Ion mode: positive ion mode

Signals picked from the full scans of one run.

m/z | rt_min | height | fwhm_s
410.918 | 15.81 | 9.8e1 | 9
284.908 | 15.81 | 7.7e1 | 12
682.604 | 15.81 | 7.3e1 | 4
499.498 | 15.81 | 7.3e1 | 7
377.295 | 15.81 | 7.2e1 | 9
661.629 | 15.81 | 5.6e1 | 5
681.585 | 15.81 | 4.2e1 | 4
692.612 | 15.82 | 1.2e2 | 2
502.423 | 15.82 | 9.4e1 | 21
425.360 | 15.82 | 7.5e1 | 4
693.590 | 15.82 | 5.8e1 | 5
396.325 | 15.83 | 1.3e2 | 6
516.439 | 15.83 | 1.2e2 | 28
640.558 | 15.83 | 1.0e2 | 6
623.612 | 15.83 | 9.1e1 | 22
514.516 | 15.83 | 6.8e1 | 33
686.633 | 15.83 | 6.6e1 | 8
486.488 | 15.83 | 5.8e1 | 11
426.396 | 15.83 | 5.7e1 | 8
472.478 | 15.83 | 5.6e1 | 8
533.349 | 15.83 | 4.9e1 | 17
716.517 | 15.83 | 4.6e1 | 2
644.456 | 15.83 | 4.5e1 | 5
730.692 | 15.83 | 3.6e1 | 8
715.177 | 15.83 | 3.6e1 | 7
732.710 | 15.83 | 3.4e1 | 5
398.212 | 15.83 | 3.3e1 | 8
616.448 | 15.84 | 7.7e1 | 7
690.659 | 15.84 | 7.2e1 | 17
391.276 | 15.84 | 6.8e1 | 4
699.596 | 15.84 | 6.5e1 | 3
675.633 | 15.84 | 5.8e1 | 30
656.581 | 15.85 | 1.1e2 | 3
470.453 | 15.85 | 1.0e2 | 5
649.623 | 15.85 | 7.8e1 | 7
514.420 | 15.85 | 6.3e1 | 9
500.409 | 15.85 | 6.3e1 | 7
597.603 | 15.85 | 5.6e1 | 3
396.216 | 15.85 | 5.0e1 | 4
467.332 | 15.85 | 4.1e1 | 4
824.533 | 15.85 | 3.7e1 | 4
490.420 | 15.86 | 1.3e2 | 18
571.459 | 15.86 | 1.1e2 | 4
541.535 | 15.86 | 1.1e2 | 30
437.366 | 15.86 | 1.0e2 | 20
599.497 | 15.86 | 9.0e1 | 15
473.363 | 15.86 | 8.4e1 | 9
569.568 | 15.86 | 8.2e1 | 5
654.570 | 15.86 | 8.2e1 | 4
554.416 | 15.86 | 7.9e1 | 5
411.352 | 15.86 | 7.4e1 | 10
421.345 | 15.86 | 7.2e1 | 22
485.475 | 15.86 | 7.0e1 | 15
700.532 | 15.86 | 6.4e1 | 6
443.321 | 15.86 | 6.0e1 | 5
457.340 | 15.86 | 5.9e1 | 5
702.660 | 15.86 | 5.0e1 | 9
444.341 | 15.86 | 4.5e1 | 8
245.879 | 15.86 | 4.0e1 | 14
679.665 | 15.86 | 3.9e1 | 7
547.481 | 15.86 | 1.4e2 | 21
507.456 | 15.86 | 1.4e2 | 30
467.417 | 15.86 | 1.0e2 | 36
422.361 | 15.86 | 8.9e1 | 10
488.406 | 15.86 | 8.5e1 | 9
688.645 | 15.86 | 8.0e1 | 17
433.338 | 15.86 | 7.0e1 | 18
700.657 | 15.86 | 5.7e1 | 3
434.364 | 15.86 | 5.5e1 | 4
384.340 | 15.86 | 4.7e1 | 6
715.554 | 15.86 | 3.6e1 | 3
804.595 | 15.86 | 3.4e1 | 5
559.476 | 15.87 | 1.2e2 | 11
497.475 | 15.87 | 1.2e2 | 7
624.615 | 15.87 | 1.2e2 | 4
601.530 | 15.87 | 9.2e1 | 11
527.522 | 15.87 | 9.1e1 | 12
617.564 | 15.87 | 8.9e1 | 7
456.436 | 15.87 | 7.9e1 | 6
442.426 | 15.87 | 5.7e1 | 9
790.555 | 15.87 | 5.3e1 | 4
660.490 | 15.87 | 5.0e1 | 5
747.540 | 15.87 | 4.8e1 | 8
730.557 | 15.87 | 4.6e1 | 4
577.381 | 15.87 | 4.6e1 | 8
686.509 | 15.87 | 4.5e1 | 7
678.238 | 15.87 | 4.2e1 | 5
453.776 | 15.87 | 3.4e1 | 7
615.518 | 15.88 | 1.4e2 | 8
512.397 | 15.88 | 1.2e2 | 20
626.546 | 15.88 | 1.2e2 | 10
464.411 | 15.88 | 1.2e2 | 56
379.299 | 15.88 | 8.5e1 | 21
499.382 | 15.88 | 7.7e1 | 10
663.627 | 15.88 | 7.6e1 | 14
363.259 | 15.88 | 6.7e1 | 4
583.470 | 15.88 | 5.5e1 | 4
718.702 | 15.88 | 5.1e1 | 6
353.281 | 15.88 | 4.9e1 | 4
282.280 | 15.88 | 4.8e1 | 6
368.301 | 15.88 | 3.5e1 | 3
405.313 | 15.88 | 3.3e1 | 4
509.472 | 15.89 | 1.4e2 | 7
478.427 | 15.89 | 1.3e2 | 7
603.545 | 15.89 | 1.2e2 | 27
475.379 | 15.89 | 8.1e1 | 7
667.550 | 15.89 | 4.8e1 | 4
610.604 | 15.90 | 1.3e2 | 19
656.557 | 15.90 | 1.3e2 | 4
533.470 | 15.90 | 1.1e2 | 12
485.372 | 15.90 | 9.7e1 | 6
447.353 | 15.90 | 8.4e1 | 20
473.355 | 15.90 | 7.8e1 | 9
503.422 | 15.90 | 7.5e1 | 15
533.364 | 15.90 | 6.5e1 | 3
149.024 | 15.90 | 5.7e1 | 47
597.597 | 15.90 | 5.5e1 | 6
658.485 | 15.91 | 1.0e2 | 4
513.398 | 15.91 | 9.1e1 | 8
453.401 | 15.91 | 9.0e1 | 27
425.369 | 15.91 | 7.5e1 | 7
481.435 | 15.91 | 1.1e2 | 14
357.257 | 15.91 | 9.0e1 | 6
502.425 | 15.91 | 8.6e1 | 5
513.506 | 15.91 | 6.0e1 | 3
393.305 | 15.91 | 5.0e1 | 6
660.473 | 15.91 | 4.5e1 | 5
920.677 | 15.91 | 4.3e1 | 10
427.303 | 15.91 | 3.9e1 | 3
457.435 | 15.91 | 3.4e1 | 4
589.528 | 15.92 | 1.3e2 | 11
542.426 | 15.92 | 1.3e2 | 4
660.616 | 15.92 | 1.2e2 | 22
555.550 | 15.92 | 1.0e2 | 7
459.345 | 15.92 | 8.2e1 | 30
514.427 | 15.92 | 7.6e1 | 4
583.582 | 15.92 | 7.1e1 | 16
336.287 | 15.92 | 4.5e1 | 17
375.272 | 15.92 | 3.5e1 | 5
717.679 | 15.92 | 3.5e1 | 6
505.439 | 15.93 | 1.1e2 | 15
572.416 | 15.93 | 1.0e2 | 4
674.629 | 15.93 | 1.0e2 | 26
677.646 | 15.93 | 5.8e1 | 5
716.674 | 15.93 | 4.3e1 | 3
458.449 | 15.93 | 3.7e1 | 8
617.551 | 15.94 | 1.0e2 | 10
488.398 | 15.94 | 9.8e1 | 7
633.591 | 15.94 | 9.5e1 | 8
436.368 | 15.94 | 9.3e1 | 12
623.604 | 15.94 | 9.0e1 | 7
394.340 | 15.94 | 6.6e1 | 20
712.617 | 15.94 | 6.5e1 | 8
553.397 | 15.94 | 5.5e1 | 5
313.230 | 15.94 | 5.4e1 | 4
282.276 | 15.94 | 5.2e1 | 20
665.655 | 15.94 | 5.1e1 | 11
217.102 | 15.94 | 4.5e1 | 5
678.232 | 15.94 | 4.4e1 | 3
380.208 | 15.94 | 4.0e1 | 4
661.473 | 15.94 | 3.4e1 | 5
416.312 | 15.94 | 3.3e1 | 5
685.621 | 15.94 | 3.2e1 | 7
521.473 | 15.95 | 1.4e2 | 15
454.369 | 15.95 | 1.3e2 | 4
495.452 | 15.95 | 1.2e2 | 5
541.542 | 15.95 | 1.1e2 | 4
423.344 | 15.95 | 9.7e1 | 8
477.406 | 15.95 | 9.6e1 | 15
659.614 | 15.95 | 6.2e1 | 7
596.484 | 15.95 | 6.0e1 | 6
284.905 | 15.95 | 5.9e1 | 6
486.488 | 15.95 | 5.3e1 | 5
285.298 | 15.95 | 5.0e1 | 8
724.639 | 15.95 | 3.9e1 | 5
384.348 | 15.95 | 3.6e1 | 4
619.574 | 15.96 | 1.2e2 | 20
186.978 | 15.96 | 6.8e1 | 4
716.540 | 15.96 | 4.9e1 | 6
497.469 | 15.97 | 1.2e2 | 13
519.454 | 15.97 | 1.2e2 | 24
490.422 | 15.97 | 1.1e2 | 18
487.363 | 15.97 | 9.7e1 | 6
696.618 | 15.97 | 6.2e1 | 5
555.447 | 15.97 | 5.4e1 | 5
707.468 | 15.97 | 4.4e1 | 6
420.348 | 15.97 | 4.1e1 | 3
920.700 | 15.97 | 4.0e1 | 7
791.545 | 15.97 | 3.2e1 | 4
509.469 | 15.97 | 1.4e2 | 11
424.361 | 15.97 | 1.3e2 | 17
662.627 | 15.97 | 1.2e2 | 6
559.480 | 15.97 | 1.1e2 | 4
451.390 | 15.97 | 8.9e1 | 4
746.540 | 15.97 | 7.7e1 | 10
103.958 | 15.97 | 4.6e1 | 41
637.491 | 15.97 | 4.5e1 | 5
705.515 | 15.97 | 4.3e1 | 5
673.509 | 15.97 | 3.9e1 | 4
628.556 | 15.98 | 1.4e2 | 6
